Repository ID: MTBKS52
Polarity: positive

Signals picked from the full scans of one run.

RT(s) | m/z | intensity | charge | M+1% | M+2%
4 | 130.013 | 1.0e1 | - | - | -
4 | 142.964 | 1.4e1 | - | - | -
7 | 112.965 | 1.2e1 | - | - | -
9 | 100.935 | 9.1e0 | - | - | -
10 | 186.964 | 3.4e1 | - | - | -
10 | 182.970 | 1.3e1 | - | - | -
11 | 114.968 | 1.0e1 | - | - | -
11 | 118.945 | 1.1e1 | - | - | -
12 | 102.015 | 1.0e1 | - | - | -
13 | 107.955 | 1.0e1 | - | - | -
13 | 112.961 | 9.1e0 | - | - | -
13 | 258.889 | 1.3e1 | - | - | -
16 | 130.971 | 4.2e1 | - | - | -
16 | 143.966 | 2.2e1 | - | - | -
17 | 158.007 | 2.0e1 | - | - | -
17 | 139.973 | 1.6e1 | - | - | -
18 | 145.935 | 2.7e1 | - | - | -
18 | 241.892 | 1.1e1 | - | - | -
19 | 112.960 | 1.0e1 | - | - | -
19 | 139.026 | 8.1e0 | - | - | -
20 | 118.944 | 1.4e1 | - | - | -
21 | 112.965 | 9.1e0 | - | - | -
21 | 143.963 | 3.2e1 | - | - | -
22 | 139.970 | 1.4e1 | - | - | -
22 | 142.966 | 1.1e1 | - | - | -
23 | 114.973 | 1.1e1 | - | - | -
23 | 158.004 | 1.7e1 | - | - | -
24 | 102.013 | 8.7e0 | - | - | -
24 | 118.946 | 1.4e1 | - | - | -
25 | 186.959 | 2.8e1 | - | - | -
25 | 135.949 | 1.5e1 | - | - | -
27 | 111.025 | 1.1e1 | - | - | -
27 | 107.952 | 1.0e1 | - | - | -
28 | 114.970 | 1.3e1 | - | - | -
29 | 186.966 | 2.7e1 | - | - | -
29 | 258.892 | 1.1e1 | - | - | -
30 | 145.934 | 2.9e1 | - | - | -
30 | 158.007 | 1.7e1 | - | - | -
31 | 114.973 | 1.0e1 | - | - | -
32 | 107.958 | 9.1e0 | - | - | -
35 | 186.963 | 2.5e1 | - | - | -
35 | 118.943 | 1.3e1 | - | - | -
36 | 107.958 | 9.1e0 | - | - | -
37 | 145.933 | 2.7e1 | - | - | -
37 | 135.950 | 1.0e1 | - | - | -
38 | 163.943 | 8.1e0 | - | - | -
39 | 281.061 | 8.1e0 | - | - | -
39 | 117.940 | 2.0e1 | - | - | -
39 | 258.888 | 1.1e1 | - | - | -
40 | 130.972 | 2.6e1 | - | - | -
41 | 146.169 | 2.7e1 | - | - | -
42 | 123.044 | 3.1e1 | - | - | -
42 | 115.991 | 2.4e1 | - | - | -
42 | 156.020 | 1.6e1 | - | - | -
42 | 203.922 | 1.6e1 | - | - | -
42 | 269.953 | 4.8e1 | - | - | -
42 | 525.906 | 3.9e1 | - | - | -
42 | 524.915 | 3.7e1 | - | - | -
42 | 105.006 | 3.3e1 | - | - | -
42 | 673.838 | 2.6e1 | - | - | -
42 | 497.917 | 2.1e1 | - | - | -
42 | 367.882 | 1.4e1 | - | - | -
43 | 296.944 | 3.9e1 | - | - | -
43 | 412.925 | 3.8e1 | - | - | -
43 | 133.002 | 3.8e1 | - | - | -
43 | 129.028 | 3.2e1 | - | - | -
43 | 644.864 | 2.9e1 | - | - | -
43 | 298.944 | 2.3e1 | - | - | -
43 | 256.946 | 2.2e1 | - | - | -
43 | 151.954 | 2.0e1 | - | - | -
43 | 263.939 | 3.4e1 | - | - | -
43 | 117.947 | 3.3e1 | - | - | -
43 | 222.914 | 2.8e1 | - | - | -
43 | 215.919 | 2.5e1 | - | - | -
43 | 682.825 | 1.2e1 | - | - | -
44 | 300.907 | 3.1e1 | - | - | -
44 | 152.042 | 2.4e1 | - | - | -
44 | 116.991 | 1.8e1 | - | - | -
44 | 102.024 | 1.1e1 | - | - | -
47 | 1620.275 | 4.8e1 | - | - | -
47 | 1622.274 | 3.9e1 | - | - | -
47 | 1419.348 | 3.7e1 | - | - | -
47 | 1352.403 | 3.6e1 | - | - | -
47 | 1075.495 | 3.6e1 | - | - | -
47 | 1241.440 | 3.5e1 | - | - | -
47 | 990.536 | 3.0e1 | - | - | -
47 | 957.553 | 4.9e1 | - | - | -
47 | 1117.497 | 4.6e1 | - | - | -
47 | 914.577 | 4.5e1 | - | - | -
47 | 1378.369 | 4.3e1 | - | - | -
47 | 1257.424 | 4.2e1 | - | - | -
47 | 1033.526 | 4.2e1 | - | - | -
47 | 1537.294 | 4.2e1 | 1 | 129 | -
47 | 1412.356 | 4.0e1 | - | - | -
47 | 1288.402 | 3.6e1 | - | - | -
47 | 1554.283 | 3.2e1 | - | - | -
48 | 1244.413 | 4.1e1 | - | - | -
50 | 133.065 | 4.6e1 | - | - | -
50 | 336.954 | 4.5e1 | - | - | -
51 | 510.797 | 1.5e1 | - | - | -
